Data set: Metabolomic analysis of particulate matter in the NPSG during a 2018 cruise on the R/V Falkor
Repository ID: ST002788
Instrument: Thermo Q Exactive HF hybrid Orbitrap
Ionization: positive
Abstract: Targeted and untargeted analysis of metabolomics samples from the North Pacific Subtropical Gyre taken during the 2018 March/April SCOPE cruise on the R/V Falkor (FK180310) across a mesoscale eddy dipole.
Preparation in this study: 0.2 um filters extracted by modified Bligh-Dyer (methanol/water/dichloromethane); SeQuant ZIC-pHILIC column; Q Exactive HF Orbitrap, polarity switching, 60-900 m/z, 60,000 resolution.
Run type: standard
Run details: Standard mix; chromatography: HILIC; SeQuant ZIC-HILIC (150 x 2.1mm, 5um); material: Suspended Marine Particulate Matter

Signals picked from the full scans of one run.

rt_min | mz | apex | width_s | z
7.64 | 62.061 | 5.4e6 | 530 | -
7.64 | 95.061 | 4.3e5 | 30 | -
7.66 | 139.050 | 4.7e7 | 25 | 1
7.66 | 83.061 | 1.3e6 | 4 | -
7.66 | 166.086 | 5.6e5 | 16 | -
7.66 | 100.076 | 5.4e5 | 192 | -
7.66 | 189.123 | 3.8e5 | 15 | -
7.70 | 121.040 | 2.2e6 | 26 | 1
7.70 | 122.081 | 1.7e6 | 15 | 1
7.81 | 118.086 | 1.7e6 | 57 | -
7.82 | 228.134 | 6.7e5 | 16 | 1
7.87 | 72.081 | 5.9e5 | 15 | -
7.90 | 212.095 | 3.2e6 | 290 | -
7.90 | 118.065 | 7.8e5 | 53 | -
7.90 | 126.137 | 5.8e5 | 15 | -
7.90 | 203.175 | 3.8e5 | 16 | -
7.93 | 130.086 | 4.0e5 | 34 | -
8.00 | 155.081 | 1.5e7 | 14 | 1
8.03 | 83.061 | 1.2e6 | 45 | -
8.03 | 178.107 | 5.3e5 | 14 | -
8.03 | 146.081 | 4.0e5 | 20 | -
8.11 | 284.099 | 3.1e6 | 15 | 1
8.11 | 152.057 | 2.9e6 | 16 | 1
8.17 | 116.071 | 4.5e6 | 14 | 1
8.17 | 70.066 | 5.1e5 | 16 | -
8.18 | 123.115 | 3.3e6 | 14 | 1
8.18 | 140.038 | 2.7e6 | 20 | 1
8.18 | 227.980 | 9.5e5 | 21 | 1
8.18 | 122.108 | 8.1e5 | 13 | -
8.18 | 225.982 | 8.0e5 | 23 | 1
8.18 | 186.954 | 5.5e5 | 25 | -
8.18 | 184.956 | 4.9e5 | 25 | 1
8.23 | 132.074 | 3.9e5 | 14 | -
8.26 | 193.089 | 2.0e7 | 14 | 1
8.27 | 131.070 | 6.0e6 | 14 | -
8.29 | 106.087 | 5.8e5 | 17 | -
8.35 | 152.071 | 1.4e6 | 30 | -
8.39 | 144.102 | 7.5e5 | 13 | -
8.47 | 118.065 | 6.4e5 | 4 | -
8.47 | 95.044 | 5.2e5 | 597 | -
8.48 | 181.031 | 2.3e6 | 89 | -
8.48 | 139.018 | 1.6e6 | 109 | -
8.48 | 166.064 | 1.5e6 | 117 | -
8.48 | 83.061 | 1.2e6 | 13 | -
8.48 | 183.028 | 7.2e5 | 77 | -
8.48 | 303.155 | 4.5e5 | 15 | -
8.53 | 84.012 | 4.7e5 | 90 | -
8.54 | 123.040 | 3.0e7 | 115 | 1
8.54 | 164.067 | 1.0e7 | 116 | 1
8.54 | 124.041 | 3.8e6 | 106 | 1
8.54 | 144.079 | 2.4e6 | 13 | 1
8.54 | 166.086 | 1.0e6 | 14 | 1
8.54 | 161.063 | 4.2e5 | 23 | -
8.56 | 143.081 | 3.4e8 | 12 | 1
8.56 | 97.076 | 5.0e6 | 12 | 1
8.56 | 97.992 | 1.6e6 | 110 | -
8.56 | 87.045 | 9.5e5 | 19 | 1
8.56 | 206.102 | 6.2e5 | 19 | -
8.56 | 225.021 | 4.9e5 | 74 | -
8.56 | 313.000 | 3.8e5 | 77 | 1
8.57 | 82.014 | 2.5e6 | 104 | -
8.57 | 100.025 | 1.3e6 | 106 | -
8.57 | 104.071 | 1.0e6 | 43 | -
8.57 | 85.029 | 8.5e5 | 18 | 1
8.57 | 140.004 | 4.9e5 | 41 | -
8.59 | 239.021 | 4.0e5 | 76 | -
8.60 | 92.037 | 9.3e5 | 4 | -
8.60 | 94.546 | 3.7e5 | 22 | -
8.62 | 132.102 | 1.1e8 | 13 | 1
8.62 | 133.099 | 4.6e5 | 12 | -
8.65 | 83.015 | 3.8e5 | 82 | -
8.68 | 118.087 | 9.2e5 | 7 | -
8.68 | 61.040 | 7.0e5 | 30 | -
8.68 | 151.042 | 6.9e5 | 15 | -
8.72 | 95.086 | 4.5e5 | 34 | -
8.77 | 268.014 | 8.7e5 | 541 | -
8.77 | 198.997 | 4.7e5 | 32 | -
8.79 | 425.176 | 8.4e5 | 20 | 1
8.80 | 118.065 | 6.8e5 | 23 | -
8.84 | 92.037 | 1.0e6 | 294 | -
8.86 | 162.112 | 1.2e7 | 19 | 1
8.87 | 136.047 | 6.5e5 | 14 | -
8.87 | 63.027 | 4.2e5 | 12 | -
8.89 | 135.047 | 9.0e7 | 14 | 1
8.89 | 246.097 | 4.8e6 | 20 | 1
8.89 | 94.546 | 3.9e5 | 24 | -
8.90 | 179.074 | 2.9e6 | 14 | 1
8.90 | 357.165 | 4.3e5 | 17 | 1
8.92 | 148.106 | 2.5e6 | 26 | 1
8.92 | 165.132 | 5.5e5 | 25 | -
8.92 | 271.129 | 4.4e5 | 14 | -
8.94 | 160.133 | 6.8e5 | 14 | -
8.97 | 232.118 | 1.3e6 | 17 | 1
8.97 | 272.134 | 1.2e6 | 15 | 1
8.98 | 146.117 | 4.5e6 | 14 | 1
9.00 | 83.061 | 1.3e6 | 302 | -
9.01 | 129.066 | 2.0e6 | 14 | 1
9.01 | 144.102 | 7.3e5 | 14 | 1
9.06 | 145.061 | 3.8e5 | 17 | -
9.12 | 134.081 | 3.7e5 | 19 | -
